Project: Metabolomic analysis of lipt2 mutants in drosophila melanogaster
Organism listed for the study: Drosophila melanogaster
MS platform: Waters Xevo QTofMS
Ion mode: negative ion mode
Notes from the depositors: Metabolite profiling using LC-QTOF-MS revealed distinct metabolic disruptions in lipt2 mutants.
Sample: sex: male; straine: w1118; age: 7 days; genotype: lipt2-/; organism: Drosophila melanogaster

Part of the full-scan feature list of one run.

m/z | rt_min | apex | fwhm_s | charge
238.990 | 13.58 | 8.1e0 | 6 | -
179.058 | 13.58 | 4.1e0 | 7 | -
210.957 | 13.58 | 4.1e0 | 4 | -
118.933 | 13.59 | 2.2e1 | 11 | -
309.251 | 13.59 | 2.0e1 | 4 | -
125.043 | 13.59 | 7.1e0 | 8 | -
111.083 | 13.59 | 6.1e0 | 9 | -
276.112 | 13.59 | 2.0e0 | 6 | -
102.960 | 13.60 | 1.2e1 | 3 | -
132.946 | 13.61 | 2.8e1 | 13 | -
105.019 | 13.61 | 4.1e0 | 12 | -
73.031 | 13.62 | 3.1e0 | 14 | -
120.927 | 13.64 | 1.3e1 | 6 | -
115.042 | 13.64 | 1.0e1 | 7 | -
128.003 | 13.64 | 6.1e0 | 6 | -
80.921 | 13.64 | 2.0e0 | 4 | -
182.986 | 13.65 | 1.4e1 | 13 | -
102.957 | 13.66 | 1.8e1 | 3 | -
226.940 | 13.66 | 2.0e0 | 9 | -
169.082 | 13.67 | 2.5e1 | 4 | -
110.903 | 13.67 | 2.2e1 | 25 | -
163.074 | 13.67 | 1.2e1 | 11 | -
155.068 | 13.67 | 1.1e1 | 6 | -
322.963 | 13.68 | 4.1e0 | 4 | -
450.912 | 13.68 | 3.0e0 | 7 | -
144.971 | 13.69 | 1.8e1 | 10 | -
87.009 | 13.69 | 1.4e1 | 4 | -
202.093 | 13.72 | 1.4e1 | 5 | -
149.060 | 13.73 | 1.3e1 | 4 | -
184.061 | 13.73 | 1.1e1 | 6 | -
143.030 | 13.73 | 1.0e1 | 6 | -
101.058 | 13.73 | 3.0e0 | 2 | -
134.945 | 13.74 | 1.3e1 | 7 | -
155.073 | 13.74 | 1.2e1 | 6 | -
60.016 | 13.74 | 1.1e1 | 11 | -
269.077 | 13.74 | 2.0e0 | 4 | -
212.980 | 13.75 | 1.4e1 | 7 | -
87.047 | 13.76 | 1.2e1 | 10 | -
170.080 | 13.76 | 1.0e1 | 8 | -
82.974 | 13.76 | 2.0e0 | 8 | -
212.128 | 13.78 | 1.0e1 | 5 | -
74.939 | 13.78 | 7.1e0 | 10 | -
101.026 | 13.78 | 6.0e0 | 9 | -
111.083 | 13.79 | 5.1e0 | 8 | -
91.005 | 13.80 | 4.1e0 | 4 | -
157.996 | 13.81 | 2.4e1 | 6 | -
144.976 | 13.81 | 1.7e1 | 14 | -
182.987 | 13.82 | 1.2e1 | 5 | -
191.087 | 13.82 | 7.9e0 | 6 | -
322.951 | 13.83 | 4.1e0 | 6 | -
169.050 | 13.85 | 9.6e0 | 2 | -
99.046 | 13.85 | 5.1e0 | 5 | -
118.971 | 13.86 | 1.1e1 | 7 | -
181.073 | 13.87 | 2.7e1 | 4 | -
258.170 | 13.87 | 8.1e0 | 5 | -
129.960 | 13.87 | 5.1e0 | 6 | -
119.035 | 13.89 | 2.9e1 | 39 | -
157.994 | 13.89 | 2.8e1 | 6 | -
108.903 | 13.89 | 2.3e1 | 22 | -
110.900 | 13.89 | 1.4e1 | 14 | -
157.082 | 13.89 | 6.1e0 | 6 | -
191.093 | 13.89 | 4.1e0 | 4 | -
170.077 | 13.90 | 8.0e0 | 11 | -
336.965 | 13.90 | 7.1e0 | 4 | -
60.022 | 13.90 | 6.1e0 | 6 | -
101.934 | 13.92 | 3.0e0 | 6 | -
74.941 | 13.93 | 9.1e0 | 8 | -
200.097 | 13.95 | 2.0e1 | 11 | -
155.073 | 13.95 | 1.2e1 | 5 | -
244.158 | 13.95 | 8.5e0 | 8 | -
90.998 | 13.95 | 4.1e0 | 6 | -
199.809 | 13.95 | 4.1e0 | 3 | -
142.020 | 13.96 | 2.8e1 | 19 | -
212.981 | 13.96 | 1.3e1 | 7 | -
61.019 | 13.96 | 4.1e0 | 10 | -
144.917 | 13.96 | 4.1e0 | 5 | -
132.947 | 13.97 | 2.3e1 | 25 | -
182.987 | 13.97 | 1.5e1 | 6 | -
129.088 | 13.97 | 6.1e0 | 6 | -
170.083 | 13.97 | 6.1e0 | 9 | -
194.982 | 13.97 | 3.0e0 | 6 | -
130.946 | 13.99 | 2.4e1 | 18 | -
90.998 | 13.99 | 4.1e0 | 6 | -
83.026 | 14.00 | 4.1e0 | 5 | -
401.140 | 14.01 | 2.8e1 | 6 | -
168.990 | 14.01 | 1.1e1 | 6 | -
158.985 | 14.02 | 2.4e1 | 8 | -
96.964 | 14.02 | 8.1e0 | 6 | -
99.048 | 14.02 | 6.1e0 | 5 | -
181.068 | 14.03 | 2.9e1 | 18 | -
266.138 | 14.03 | 2.6e1 | 5 | -
265.135 | 14.03 | 1.1e1 | 4 | -
129.022 | 14.03 | 9.1e0 | 6 | -
101.027 | 14.03 | 9.1e0 | 6 | -
351.190 | 14.03 | 3.0e0 | 8 | -
393.111 | 14.04 | 1.6e1 | 5 | -
225.111 | 14.04 | 1.0e1 | 4 | -
109.068 | 14.04 | 7.1e0 | 4 | -
197.809 | 14.04 | 6.4e0 | 7 | -
352.197 | 14.04 | 5.1e0 | 4 | -
